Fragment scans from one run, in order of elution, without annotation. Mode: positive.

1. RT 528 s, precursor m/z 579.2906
- abundant [25-100%]: 301.1412
- less abundant [5-25%]: 579.2922

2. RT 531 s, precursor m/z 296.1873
- abundant [25-100%]: 149.0230
- less abundant [5-25%]: 205.0851 279.1588
- low abundance [0-5%]: 121.0272

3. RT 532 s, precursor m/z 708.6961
- abundant [25-100%]: 708.6910
- less abundant [5-25%]: 59.0626 409.3307 411.3451 435.3437 463.3766 491.4079 519.4399 547.4732 575.4972
- low abundance [0-5%]: 263.2339 264.2705 437.3630 465.3866 521.4572 603.5313 632.6346 650.6500 691.5923

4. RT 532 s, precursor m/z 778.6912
- abundant [25-100%]: 473.3307 575.5042 743.6142
- less abundant [5-25%]: 88.1135 193.0167 221.0470 237.0438 547.4713 672.6171 701.5733 713.5719 725.5831 725.5974 761.6093 761.6415
- low abundance [0-5%]: 432.3386 461.2714 461.2851 461.3045 489.3308 519.4525 547.4956 579.5580 725.6421 761.5898

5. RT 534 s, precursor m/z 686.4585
- abundant [25-100%]: 149.0227 279.1596 391.2846
- less abundant [5-25%]: 167.0317 205.0846 369.3505 651.6060 672.6137 672.6342
- low abundance [0-5%]: 261.1506 669.5772 684.3966

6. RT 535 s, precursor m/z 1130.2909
- abundant [25-100%]: 1130.2965
- less abundant [5-25%]: 355.0699 371.1009 429.0902 445.1182
- low abundance [0-5%]: 266.9991 281.0512 297.0811 341.0192 503.1101 519.1434

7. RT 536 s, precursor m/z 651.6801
- abundant [25-100%]: 264.2690 633.6363
- less abundant [5-25%]: 265.2724 615.6285
- low abundance [0-5%]: 252.2669 282.2789 283.2816 603.6273

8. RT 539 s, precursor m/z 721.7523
- abundant [25-100%]: 88.1126 397.2747 721.7548
- less abundant [5-25%]: 59.0624 369.3528 370.3552 580.5341 634.6416 686.6290 719.2768
- low abundance [0-5%]: 634.6702 704.5851

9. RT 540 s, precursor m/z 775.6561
- abundant [25-100%]: 775.6467
- less abundant [5-25%]: 59.0632 715.4588
- low abundance [0-5%]: 88.1095 184.0724 223.0802 445.1383 445.2033 674.6481 690.6395 709.5542 715.6050 757.6092 773.1681

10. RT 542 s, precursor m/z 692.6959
- abundant [25-100%]: 301.1403 413.2654 414.2686 692.7030
- less abundant [5-25%]: 59.0639 302.1465
- low abundance [0-5%]: 348.1849 415.2742 577.5115 657.5845

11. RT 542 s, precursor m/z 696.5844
- abundant [25-100%]: 369.3531 696.5930
- less abundant [5-25%]: 293.2113 311.2231 397.3335 423.3481 581.5413 678.6697 679.5712
- low abundance [0-5%]: 135.1176 147.1163 161.1317 175.1449 233.2248 257.2283 273.2610 287.2727 370.3584 409.3255 437.3645 439.3809 451.3788 563.5208 577.5118 660.6609 661.6005

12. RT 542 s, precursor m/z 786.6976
- abundant [25-100%]: 184.0730 786.6969
- less abundant [5-25%]: 88.1135 699.6003
- low abundance [0-5%]: 489.3885 784.0906

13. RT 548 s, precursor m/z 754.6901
- abundant [25-100%]: 754.6819
- less abundant [5-25%]: 88.1127 523.4727 551.5017
- low abundance [0-5%]: 89.1150 184.0724 236.2358 369.3538 370.3521 467.4139 474.4580 481.3807 495.4385 549.5023 577.5125 613.5490 672.6201 688.5605 694.5168 695.5324 710.5428 719.5786 719.6047 736.5941 736.6442 736.7219 737.6396 752.1829

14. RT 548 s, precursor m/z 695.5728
- abundant [25-100%]: 369.3521 580.5372 695.5778
- less abundant [5-25%]: 327.2388
- low abundance [0-5%]: 147.1153 175.1472 309.2420 407.2938 449.4066 579.5427

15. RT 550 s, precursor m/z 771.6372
- abundant [25-100%]: 771.6385
- less abundant [5-25%]: 611.8715 711.5676
- low abundance [0-5%]: 59.0627 184.0729 325.2087 369.3503 412.0934 431.2686 576.5031 612.8809 630.6075 689.5521 689.5804 689.6353 706.4775 709.5323 709.5570 711.5974 711.6719 712.5797 713.5645 713.5829 718.5714 754.5098 769.1786

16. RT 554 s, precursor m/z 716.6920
- abundant [25-100%]: 716.6908
- less abundant [5-25%]: 59.0629 699.5950
- low abundance [0-5%]: 429.3052 699.4049 714.4490

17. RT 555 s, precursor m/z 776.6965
- abundant [25-100%]: 88.1132 577.5138 640.6252
- less abundant [5-25%]: 184.0698 360.3524 390.2638 477.3609 480.4209 503.3647 503.3922 552.4888 574.4876 575.5082 658.6415 663.4489 675.6580 675.6807 716.4494 716.5809 716.6142 758.6213 758.7914 759.6411 759.6855 759.7260 759.7632
- low abundance [0-5%]: 118.0836 505.4289

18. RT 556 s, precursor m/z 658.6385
- abundant [25-100%]: 640.6277
- less abundant [5-25%]: 360.3510 658.6465

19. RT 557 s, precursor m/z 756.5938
- abundant [25-100%]: 696.5808 756.6038
- less abundant [5-25%]: 337.2399
- low abundance [0-5%]: 184.0730 397.2808 397.2983 483.3452 636.5384 675.6506 688.6002

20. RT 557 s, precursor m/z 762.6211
- abundant [25-100%]: 463.3778 465.3931 491.4092 545.4553 573.4862 601.5200 680.6213
- less abundant [5-25%]: 467.4088 489.3952 517.4240 519.4379 547.4733 575.5017 727.6221 745.6341
- low abundance [0-5%]: 184.0725 261.2209 263.2393 493.4235 760.2226

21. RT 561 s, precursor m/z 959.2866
- abundant [25-100%]: 680.6198 681.6236 959.2905
- less abundant [5-25%]: 59.0628 71.0622 88.1129 301.1411 302.1431 605.5476 606.5498 664.4534 681.4862 899.7102 924.7708 942.7803
- low abundance [0-5%]: 624.5084 640.4955 642.5167 648.4997 660.5224 663.4312 663.4604 680.4734 822.4779 899.7506 906.7706 908.7657 956.7900

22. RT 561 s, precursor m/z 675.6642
- abundant [25-100%]: 640.6288
- less abundant [5-25%]: 360.3525 675.6653
- low abundance [0-5%]: 658.6405

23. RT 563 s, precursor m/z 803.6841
- abundant [25-100%]: 413.2638
- less abundant [5-25%]: 59.0635 785.7495
- low abundance [0-5%]: 184.0725 743.6108

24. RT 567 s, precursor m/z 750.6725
- abundant [25-100%]: 750.6652
- less abundant [5-25%]: 88.1132 453.3958 477.3910 549.4874
- low abundance [0-5%]: 439.3816 451.3791 463.3789 465.3927 479.4062 481.4156 491.4086 493.4194 505.4208 521.4551 533.4488 535.4768 561.4799 561.5089 563.4806 563.5048 575.5028 577.5161 589.5140 591.5403 715.6074 715.6678 748.2666

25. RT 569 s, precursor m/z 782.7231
- abundant [25-100%]: 184.0726 551.5016 782.7168
- less abundant [5-25%]: 88.1137 523.4712 523.5008 577.5139 599.4982 723.4988

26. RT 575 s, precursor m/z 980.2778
- abundant [25-100%]: 980.2766
- less abundant [5-25%]: 281.0511 341.0176 355.0701 429.0892 503.1070
- low abundance [0-5%]: 147.0647 207.0324 221.0840 266.9985 295.1031 326.9648 369.1197 400.9830 415.0362 489.0551 577.1255 725.1652 963.2499 977.1446

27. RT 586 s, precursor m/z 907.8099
- abundant [25-100%]: 847.6560
- less abundant [5-25%]: 59.0625 605.5449 612.4946 623.5092 625.5232 822.6425 822.6735 822.7095 847.7109 849.6859 890.7955
- low abundance [0-5%]: 285.2169 547.4943 603.5087 608.4996 620.5244 634.5614 889.7664 904.7727

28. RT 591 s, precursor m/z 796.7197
- abundant [25-100%]: 796.7168
- less abundant [5-25%]: 495.4264 496.4385 497.4435 498.4479 521.4427 522.4485 523.4622 578.5159 579.5123
- low abundance [0-5%]: 184.0718 499.4311 499.4544 499.4752 519.4344 520.4390 524.4642 525.4760 549.4692 549.4919 550.4747 551.4904 552.4982 576.5002 577.5016 606.5244 607.5618 779.6887

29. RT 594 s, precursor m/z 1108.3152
- abundant [25-100%]: 1108.3193
- less abundant [5-25%]: 71.0615 219.0828 825.6980 849.7090 850.7237 900.7098 911.4808 950.7179 950.7433 983.5021 995.5015 1025.5536 1025.5845 1048.6890 1055.6385
- low abundance [0-5%]: 271.0145 282.0948 823.7079 899.6888 899.7333 900.7327 983.5176 1007.6591 1050.9022 1055.5881 1055.6179 1073.6217

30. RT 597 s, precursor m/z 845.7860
- abundant [25-100%]: 546.4594 547.4705 548.4731 549.4861 550.4904 572.4749 573.4869 574.4899 599.5023 600.5054 828.7139
- less abundant [5-25%]: 261.2212 263.2366 545.4557 571.4716 575.5021 576.5061 601.5184 602.5201 810.7046 843.0443
- low abundance [0-5%]: 211.2059 262.2242 264.2395 285.2422 337.2733 522.4594

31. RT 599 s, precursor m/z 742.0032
- abundant [25-100%]: 577.8484 742.0073
- less abundant [5-25%]: 659.9258
- low abundance [0-5%]: 496.4487 524.4767 576.8352 578.8439 706.6543 739.6346

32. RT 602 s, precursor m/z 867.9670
- abundant [25-100%]: 523.4718 547.4760 563.8107 564.7989 578.5217 579.5400 851.7051
- less abundant [5-25%]: 88.1141 535.4741 549.4810 549.5045 552.4957 563.7870 565.8211 566.7949 573.4903 575.4988 580.5410 595.4720 595.4955 601.5036 601.5246 611.8825 612.8876 613.8953 623.5136 799.6917 851.7410

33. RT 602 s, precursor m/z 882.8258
- abundant [25-100%]: 561.4871 563.5030 623.5020 864.8074 865.7214
- less abundant [5-25%]: 262.2520 269.2267 287.2368 299.2563 339.2862 537.4877 575.5103 583.4713 585.4852 587.5037 597.4907 599.5063 609.4879 611.4983 625.5150 800.6812
- low abundance [0-5%]: 337.2735 549.4847 573.4817 584.5812 589.5128 601.5147 847.7041

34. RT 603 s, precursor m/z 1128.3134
- abundant [25-100%]: 1128.3134
- less abundant [5-25%]: 281.0517 355.0704 429.0883
- low abundance [0-5%]: 147.0648 207.0323 221.0845 266.9986 295.1024 341.0188 369.1245 415.0387 503.1068 577.1257 651.1469 1111.2805

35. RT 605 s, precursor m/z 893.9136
- abundant [25-100%]: 88.1136 521.4560 523.4684 547.4709 549.4850 575.5018 577.5176 825.6934 858.7090 876.7537
- less abundant [5-25%]: 89.1189 573.4848 576.3864 576.5014 578.5107 578.5309 592.5124 603.5342 604.5402 605.5424 606.5422 621.4886 623.4935 825.6637 828.6384 828.6714 877.7132 877.7531

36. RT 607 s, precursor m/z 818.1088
- abundant [25-100%]: 184.0724 519.4396 521.4567 523.4604 523.4854 545.4551 547.4644 551.5073 573.4642 573.4951 575.5103 577.5159 579.5347 601.5210
- less abundant [5-25%]: 263.2476 313.2736 520.5428 521.5349 523.4416 549.4717 549.4845 603.5250 760.5485 760.5840 760.6088 800.7161 800.7709 801.6989

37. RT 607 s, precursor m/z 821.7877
- abundant [25-100%]: 521.4560 522.4590 523.4709 524.4735 547.4713 548.4747 549.4868 550.4904 575.5021 576.5056 604.5380
- less abundant [5-25%]: 263.2373 520.4444 577.5184 578.5215 603.5344 804.7163 819.1199
- low abundance [0-5%]: 211.2057 239.2370 264.2405 285.2430 313.2737 519.4411 786.7023

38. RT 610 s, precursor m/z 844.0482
- abundant [25-100%]: 523.4643 545.4545 549.4965 571.4660 573.4906 577.5289 599.5039 601.5167 603.5261 786.6318 827.7145
- less abundant [5-25%]: 149.1366 184.0722 233.1899 287.2382 523.4800 546.4591 547.4517 547.4846 551.4955 570.4524 575.5075 577.5060 577.5461 579.5428 809.7171 825.6946 842.0570

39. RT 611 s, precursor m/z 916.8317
- abundant [25-100%]: 916.8246
- less abundant [5-25%]: 88.1130 603.5334 605.5500
- low abundance [0-5%]: 59.0632 264.2661 601.5145 612.6104 615.5020 617.5072 856.7541 899.7643

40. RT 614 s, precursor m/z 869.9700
- abundant [25-100%]: 261.2238 549.4892 551.5101 573.4813 575.5057 597.4858 599.5016 782.5848 835.7166
- less abundant [5-25%]: 88.1131 203.1818 233.1890 265.2809 313.2705 523.4957 551.4880 571.4619 572.5721 578.5319 579.5168 603.5521 625.5137 782.5545 786.5781 852.7037 853.7289 853.7565 853.7871

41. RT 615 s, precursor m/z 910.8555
- abundant [25-100%]: 577.5148 589.5183 611.5038 892.8492 893.7576
- less abundant [5-25%]: 262.2525 264.2669 287.2379 339.2887 563.5056 591.5349 601.5180 612.6014 613.5164 623.5016 625.5163 637.5159 651.5389
- low abundance [0-5%]: 203.1789 269.2265 313.2640 327.2889 337.2757 587.5072 606.6201 630.6179 875.7491 907.8810

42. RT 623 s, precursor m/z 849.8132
- abundant [25-100%]: 549.4875 550.4904 551.5024 552.5051 575.5021 576.5054 578.5212
- less abundant [5-25%]: 577.5173 603.5340 604.5378 832.7487
- low abundance [0-5%]: 239.2363 263.2362 313.2730 547.4721 548.4756 847.0626

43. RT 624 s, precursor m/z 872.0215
- abundant [25-100%]: 551.5022 573.4942 575.5018 599.5027 601.5121 855.7440
- less abundant [5-25%]: 549.4974 574.4804 575.4653 576.5095 577.5014 577.5291 598.5133 603.5479 837.7586 854.7479 854.8119
- low abundance [0-5%]: 203.1817 243.2128 263.2442 265.2804 577.5577 598.4771 600.4952 784.5587 820.6943 855.7874 855.7989

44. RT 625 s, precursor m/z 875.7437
- abundant [25-100%]: 575.5004 576.5036 577.5153 578.5185 601.5159 602.5198 858.7609
- less abundant [5-25%]: 263.2366 574.4899 603.5349 604.5333 840.7509 872.9974
- low abundance [0-5%]: 239.2372 245.2263 264.2403 265.2524 266.2561 313.2732 314.2771 339.2889 340.2928 552.5044 573.4862 580.5328

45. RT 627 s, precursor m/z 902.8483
- abundant [25-100%]: 600.5063 601.5137 602.5211 603.5255 604.5369 605.5400 885.7793
- less abundant [5-25%]: 577.5148 578.5223 579.5258 599.5027 606.5512 607.5558 628.5372 629.5428 867.7708
- low abundance [0-5%]: 263.2357 264.2399 265.2516 266.2560 339.2880 340.2928 341.2969 575.4996 576.5068 627.5355 899.9199

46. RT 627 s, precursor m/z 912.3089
- abundant [25-100%]: 591.5320 894.8611 912.3134
- less abundant [5-25%]: 264.2676 287.2365 607.8519 608.8598 609.8653 610.8693 611.8759 612.8869 613.5135 614.6184 625.5151 895.7717
- low abundance [0-5%]: 203.1773 269.2248 327.2904 339.2912 589.5207 599.5040 603.5352 611.5008 613.8917 615.5338 627.5215 630.6207 639.5341

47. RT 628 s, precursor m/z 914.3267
- abundant [25-100%]: 609.8651 610.8717 914.3267
- less abundant [5-25%]: 611.8765 612.8837 613.8865 896.8642
- low abundance [0-5%]: 264.2661 589.5142 591.5317 592.5331 593.5416 601.5170 608.8594 613.5208 614.5173 614.6213 614.8924 615.5326 615.6308 616.6319 617.5499 626.5206 627.5290 632.6277 634.6439 895.8605 897.7892

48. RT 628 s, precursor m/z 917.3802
- abundant [25-100%]: 612.8840 613.8906
- less abundant [5-25%]: 611.8773 614.8920

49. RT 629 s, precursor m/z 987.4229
- abundant [25-100%]: 905.7569 987.4193
- less abundant [5-25%]: 88.1124 929.7581
- low abundance [0-5%]: 102.1301 104.0687 116.1409 130.1593 829.7285 882.8278 927.7342

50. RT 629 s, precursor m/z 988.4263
- abundant [25-100%]: 906.7596 988.4291
- less abundant [5-25%]: 88.1131
- low abundance [0-5%]: 102.0905 118.0848 144.1008 667.5651 882.8763 883.8583 905.7314 905.7638 930.7501

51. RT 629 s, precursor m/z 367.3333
- abundant [25-100%]: 88.1130 89.1161 367.3364
- low abundance [0-5%]: 159.1183 161.1325 213.1631 241.2018 255.2114 322.3087

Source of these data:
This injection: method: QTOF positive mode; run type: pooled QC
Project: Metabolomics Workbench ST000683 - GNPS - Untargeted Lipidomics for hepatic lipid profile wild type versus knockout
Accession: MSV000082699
